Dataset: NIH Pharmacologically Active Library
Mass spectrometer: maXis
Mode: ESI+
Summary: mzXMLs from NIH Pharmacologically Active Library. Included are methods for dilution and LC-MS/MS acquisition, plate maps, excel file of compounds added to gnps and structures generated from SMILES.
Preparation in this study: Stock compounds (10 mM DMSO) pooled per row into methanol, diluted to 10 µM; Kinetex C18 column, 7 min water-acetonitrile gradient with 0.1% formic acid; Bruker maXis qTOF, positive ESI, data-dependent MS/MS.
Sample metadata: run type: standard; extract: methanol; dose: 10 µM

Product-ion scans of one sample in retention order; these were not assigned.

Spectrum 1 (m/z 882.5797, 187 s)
123.118 = 100%
154.094 = 49%
298.195 = 51%
362.169 = 63%
386.266 = 47%
490.862 = 52%
492.835 = 50%
594.772 = 41%
731.863 = 40%
800.675 = 45%

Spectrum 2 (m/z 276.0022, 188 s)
89.041 = 29%
114.068 = 30%
142.130 = 26%
144.939 = 24%
151.927 = 25%
162.139 = 28%
184.112 = 27%
216.951 = 100%
217.958 = 28%
274.179 = 24%

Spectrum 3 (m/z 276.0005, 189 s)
112.993 = 12%
149.024 = 11%
159.960 = 9%
171.100 = 9%
198.933 = 11%
216.950 = 100%
217.957 = 10%
223.934 = 11%
234.959 = 11%
276.001 = 13%

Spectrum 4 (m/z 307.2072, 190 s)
64.969 = 27%
99.044 = 49%
101.026 = 31%
116.106 = 90%
123.117 = 54%
127.038 = 29%
159.066 = 43%
202.103 = 100%
216.138 = 28%
228.984 = 29%

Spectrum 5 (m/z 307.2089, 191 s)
95.084 = 23%
99.045 = 39%
102.092 = 30%
115.041 = 21%
116.107 = 100%
123.115 = 66%
145.050 = 68%
153.909 = 16%
202.108 = 46%
216.122 = 21%

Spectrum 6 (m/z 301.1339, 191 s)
115.038 = 26%
116.107 = 64%
138.132 = 23%
143.093 = 26%
145.055 = 39%
156.072 = 23%
159.062 = 38%
184.023 = 44%
194.905 = 29%
202.107 = 100%

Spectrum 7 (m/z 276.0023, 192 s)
79.048 = 7%
82.080 = 5%
89.041 = 9%
90.049 = 13%
169.096 = 6%
181.069 = 5%
216.950 = 100%
217.957 = 12%
223.104 = 6%
234.953 = 6%

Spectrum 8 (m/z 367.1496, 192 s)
77.883 = 16%
105.073 = 13%
174.072 = 56%
175.086 = 12%
187.080 = 100%
188.081 = 13%
197.920 = 13%
219.074 = 17%
230.102 = 16%
294.085 = 15%

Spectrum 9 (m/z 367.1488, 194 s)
105.066 = 12%
159.065 = 9%
174.071 = 85%
175.073 = 12%
177.052 = 8%
186.073 = 14%
187.078 = 100%
214.103 = 16%
219.067 = 8%
230.094 = 29%

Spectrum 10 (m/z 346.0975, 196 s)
121.053 = 45%
184.940 = 51%
212.942 = 39%
227.967 = 60%
228.979 = 41%
229.964 = 100%
236.165 = 43%
255.985 = 84%
271.011 = 77%
273.004 = 82%

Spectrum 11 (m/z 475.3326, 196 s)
192.950 = 40%
214.126 = 48%
216.949 = 39%
276.001 = 100%
277.008 = 38%
312.977 = 63%
388.230 = 43%
415.923 = 44%
468.364 = 54%
475.328 = 93%

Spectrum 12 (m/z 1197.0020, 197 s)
49.074 = 15%
216.952 = 16%
259.903 = 14%
275.999 = 100%
277.001 = 45%
277.139 = 22%
278.003 = 15%
593.603 = 15%
644.878 = 15%
1122.261 = 14%
